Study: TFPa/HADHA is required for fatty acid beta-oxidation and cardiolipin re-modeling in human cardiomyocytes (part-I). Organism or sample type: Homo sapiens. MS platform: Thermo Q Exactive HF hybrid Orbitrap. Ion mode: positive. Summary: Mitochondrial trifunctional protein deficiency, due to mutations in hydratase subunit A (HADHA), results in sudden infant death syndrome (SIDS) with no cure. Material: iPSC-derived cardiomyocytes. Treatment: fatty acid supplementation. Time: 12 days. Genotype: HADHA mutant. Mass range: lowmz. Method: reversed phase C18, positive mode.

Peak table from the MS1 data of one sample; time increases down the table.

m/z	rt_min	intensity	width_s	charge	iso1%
685.501	6.77	3.0e5	3	-	-
758.222	6.77	1.9e5	4	-	-
156.113	6.77	1.4e6	31	-	-
640.584	6.77	1.3e6	8	1	42
868.679	6.77	1.3e6	5	1	50
682.634	6.77	8.5e5	4	1	50
633.486	6.77	8.0e5	4	1	38
837.682	6.77	6.7e5	5	-	-
595.529	6.77	5.2e5	4	-	-
130.161	6.77	3.9e5	14	-	-
725.486	6.77	3.1e5	4	1	40
750.558	6.77	2.3e5	4	-	-
761.588	6.77	2.0e5	4	-	-
680.481	6.77	1.8e5	5	-	-
577.519	6.78	1.7e6	4	1	38
313.274	6.78	1.4e6	7	1	21
675.470	6.78	3.4e5	4	1	58
166.879	6.78	1.9e5	4	-	-
690.605	6.79	1.5e6	5	1	51
683.501	6.79	1.0e6	4	1	55
230.140	6.79	3.9e5	232	-	-
532.439	6.79	3.3e5	24	-	-
339.289	6.80	1.2e6	7	1	25
689.587	6.80	1.1e6	4	-	-
732.650	6.80	1.0e6	5	1	53
341.305	6.80	9.7e5	4	1	24
645.545	6.80	8.8e5	4	1	39
693.543	6.80	8.7e5	5	1	48
718.634	6.80	4.1e5	4	1	45
838.685	6.80	3.8e5	4	-	-
165.640	6.80	2.9e5	4	-	-
654.603	6.80	2.4e5	4	-	-
130.165	6.80	2.3e5	6	-	-
165.644	6.80	1.9e5	4	-	-
596.533	6.80	1.9e5	3	-	-
774.601	6.80	1.4e6	5	-	-
688.588	6.80	1.3e6	5	-	-
552.571	6.80	9.4e5	4	1	40
789.684	6.80	9.1e5	5	1	51
746.666	6.80	8.7e5	4	1	58
129.102	6.80	7.2e5	221	-	-
796.583	6.80	4.3e5	4	1	36
663.454	6.80	2.8e5	29	-	-
704.620	6.80	2.7e5	4	-	-
419.315	6.80	2.3e5	18	-	-
361.274	6.80	2.1e5	4	-	-
776.607	6.80	1.8e5	4	-	-
214.101	6.82	7.7e5	3	-	-
775.604	6.83	6.7e5	5	-	-
371.240	6.83	2.7e5	22	-	-
214.148	6.83	2.0e5	8	-	-
594.582	6.84	2.6e6	4	1	45
784.666	6.84	1.4e6	4	-	-
603.534	6.84	1.2e6	4	1	32
800.616	6.84	1.1e6	4	1	56
666.606	6.84	8.9e5	4	1	47
792.671	6.84	7.1e5	4	1	44
714.603	6.84	7.1e5	6	1	60
719.559	6.84	5.3e5	5	1	55
621.601	6.84	4.1e5	4	-	-
766.656	6.84	2.6e5	4	-	-
723.670	6.84	2.5e5	4	-	-
848.636	6.84	2.2e5	3	1	60
602.587	6.84	2.2e5	3	-	-
694.635	6.84	2.0e5	5	1	66
786.672	6.84	1.9e5	4	-	-
894.694	6.85	2.8e5	6	-	-
621.545	6.85	2.4e5	6	1	47
214.109	6.85	2.1e5	10	-	-
214.101	6.85	9.1e5	8	-	-
722.666	6.86	5.3e5	4	-	-
806.648	6.87	2.3e6	4	1	50
804.588	6.87	1.4e6	5	1	49
616.564	6.87	9.1e5	4	1	41
785.669	6.87	6.8e5	4	-	-
620.597	6.87	6.6e5	4	-	-
576.572	6.87	6.6e5	4	1	44
826.570	6.87	5.8e5	5	1	54
708.650	6.87	5.2e5	5	1	42
659.502	6.87	5.1e5	6	1	36
827.700	6.87	3.5e5	4	1	64
642.580	6.87	3.3e5	4	1	40
822.598	6.87	3.2e5	4	-	-
681.687	6.87	3.0e5	4	1	49
217.969	6.88	3.1e5	3	-	-
324.217	6.90	2.2e6	178	-	-
665.692	6.90	7.8e5	3	1	46
679.707	6.90	2.8e5	2	1	23
800.654	6.90	1.9e5	5	-	-
801.686	6.91	9.0e5	4	1	61
600.569	6.91	5.2e5	4	1	48
808.620	6.91	3.5e5	5	1	55
131.162	6.91	2.4e6	8	-	-
214.105	6.91	3.6e5	23	-	-
166.098	6.91	3.4e5	168	-	-
214.102	6.92	8.1e5	7	-	-
628.603	6.93	9.5e5	4	1	43
733.719	6.93	5.0e5	5	1	57
690.651	6.93	2.0e5	3	1	58
826.631	6.93	1.9e5	6	1	67
